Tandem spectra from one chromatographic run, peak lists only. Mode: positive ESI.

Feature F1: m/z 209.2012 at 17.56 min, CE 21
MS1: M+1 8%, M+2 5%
mz,intensity
149.0232,40
167.0339,7
209.2010,999

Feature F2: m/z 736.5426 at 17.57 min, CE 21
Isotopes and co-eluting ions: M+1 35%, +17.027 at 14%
mz,intensity
79.9492,29
80.0160,29
219.8367,29
219.8546,26
279.9076,31
409.3066,32
495.2672,71
551.3281,110
607.3911,121
663.4547,106
736.5421,999

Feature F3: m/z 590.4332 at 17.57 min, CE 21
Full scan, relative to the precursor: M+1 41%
mz,intensity
81.0530,149
83.9051,154
100.0486,146
102.1278,999
108.9571,158
122.9573,172
125.9100,130
260.1840,148
429.2773,158
590.4335,259

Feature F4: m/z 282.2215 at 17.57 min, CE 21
mz,intensity
52.1420,40
59.1749,41
85.9548,36
103.4087,39
113.2109,41
172.4770,40
212.3278,39
282.2216,999

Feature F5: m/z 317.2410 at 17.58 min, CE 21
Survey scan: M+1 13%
mz,intensity
52.9907,88
102.1277,999
277.0274,89

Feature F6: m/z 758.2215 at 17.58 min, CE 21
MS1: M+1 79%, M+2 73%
mz,intensity
91.1206,28
149.0450,57
221.0844,61
225.0435,42
239.0945,54
281.0509,132
299.0615,314
341.0186,92
355.0696,153
359.0290,125
415.0363,141
429.0897,171
503.1077,103
649.0096,35
691.4012,29
758.2213,999

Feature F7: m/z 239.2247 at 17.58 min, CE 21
mz,intensity
102.1277,999
133.0859,64

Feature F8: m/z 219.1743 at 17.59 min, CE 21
mz,intensity
177.0908,28
219.1742,999

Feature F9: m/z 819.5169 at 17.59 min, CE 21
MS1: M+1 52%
mz,intensity
142.0522,397
156.1381,436
156.1749,999
205.9228,406
219.8311,395
279.0990,441

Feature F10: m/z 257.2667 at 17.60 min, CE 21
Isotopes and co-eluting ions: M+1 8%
mz,intensity
82.8731,9
84.0033,9
84.0829,9
149.9648,11
195.0129,40
196.0051,16
232.7328,9
257.2669,999

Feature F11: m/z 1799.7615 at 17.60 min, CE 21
mz,intensity
155.2114,966
158.1353,847
259.5018,930
323.2204,999
363.7176,790

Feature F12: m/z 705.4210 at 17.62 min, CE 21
mz,intensity
78.9070,803
226.1459,999
368.9165,899
484.9403,845
558.4053,935

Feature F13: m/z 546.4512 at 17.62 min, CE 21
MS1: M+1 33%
mz,intensity
87.9384,342
156.1380,999
212.0134,349
487.5427,370

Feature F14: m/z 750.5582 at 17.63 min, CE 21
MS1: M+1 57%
mz,intensity
88.1120,999
750.5582,654

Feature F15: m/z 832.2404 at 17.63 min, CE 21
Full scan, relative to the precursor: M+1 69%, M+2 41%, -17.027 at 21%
mz,intensity
170.1904,93
221.0850,149
239.0951,100
270.1677,70
281.0520,120
299.0616,190
355.0699,621
388.8905,75
415.0373,86
429.0895,123
503.1003,100
832.2390,999

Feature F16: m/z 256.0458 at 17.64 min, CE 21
mz,intensity
88.0757,91
125.1073,89
194.0093,660
256.0461,999

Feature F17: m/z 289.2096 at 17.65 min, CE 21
mz,intensity
57.0749,109
88.1121,999
147.1667,102
240.8583,116

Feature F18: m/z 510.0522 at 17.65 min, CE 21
mz,intensity
102.1280,785
138.0219,999
235.9870,821
244.2092,850
376.6648,793
399.7443,815

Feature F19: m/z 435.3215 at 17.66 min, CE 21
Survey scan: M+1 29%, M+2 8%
mz,intensity
64.9337,265
92.9390,244
126.8875,268
172.1283,265
196.7751,297
288.9028,232
290.2719,258
381.7448,257
435.3244,999

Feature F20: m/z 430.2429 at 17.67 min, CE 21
mz,intensity
60.0809,314
64.9774,171
105.0337,76
105.9279,87
158.9640,999
430.2428,895

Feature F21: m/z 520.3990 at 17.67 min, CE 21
mz,intensity
58.9536,814
78.0435,826
88.0247,769
201.1776,899
371.2125,999

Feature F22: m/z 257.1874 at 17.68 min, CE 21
mz,intensity
87.0185,9
195.0119,24
257.1876,999

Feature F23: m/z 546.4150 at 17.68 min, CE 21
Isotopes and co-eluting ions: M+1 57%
mz,intensity
86.9704,320
110.8497,369
156.1385,999
270.9152,310
434.7824,346

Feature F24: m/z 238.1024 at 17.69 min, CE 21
mz,intensity
53.0810,311
86.9212,293
102.1277,961
129.8583,298
131.0854,540
132.0891,999
179.1538,371
238.1059,388

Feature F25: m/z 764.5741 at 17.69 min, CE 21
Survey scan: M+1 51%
mz,intensity
102.1277,999
764.5742,389

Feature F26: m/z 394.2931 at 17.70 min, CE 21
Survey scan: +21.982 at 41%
mz,intensity
71.0854,384
150.0269,629
191.1028,328
209.1171,999
250.8358,292
315.9835,311
390.3553,348

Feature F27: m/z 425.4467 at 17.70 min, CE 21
mz,intensity
73.9949,863
104.1387,907
174.8877,922
183.8412,902
258.9461,961
386.1261,999
418.2519,960

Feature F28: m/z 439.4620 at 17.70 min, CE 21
mz,intensity
130.9043,969
152.1686,785
154.8172,761
203.0705,690
308.1063,999
351.9090,760
383.7138,870

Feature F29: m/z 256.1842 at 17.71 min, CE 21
mz,intensity
125.1074,8
157.0794,6
194.0092,41
256.1841,999

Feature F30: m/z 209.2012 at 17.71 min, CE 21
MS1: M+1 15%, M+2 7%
mz,intensity
149.0233,41
167.0339,7
209.2010,999

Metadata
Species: Homo sapiens; human cytomegalovirus
MS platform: Thermo Orbitrap Exploris 240
Run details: dose: 100 ug/mL; material: cultured primary fibroblast cells; time: 72 hours post infection; strain: primary human foreskin fibroblasts (HFF); method: positive mode, reversed phase C18; treatment: HCMV infection with phosphonoacetic acid
Data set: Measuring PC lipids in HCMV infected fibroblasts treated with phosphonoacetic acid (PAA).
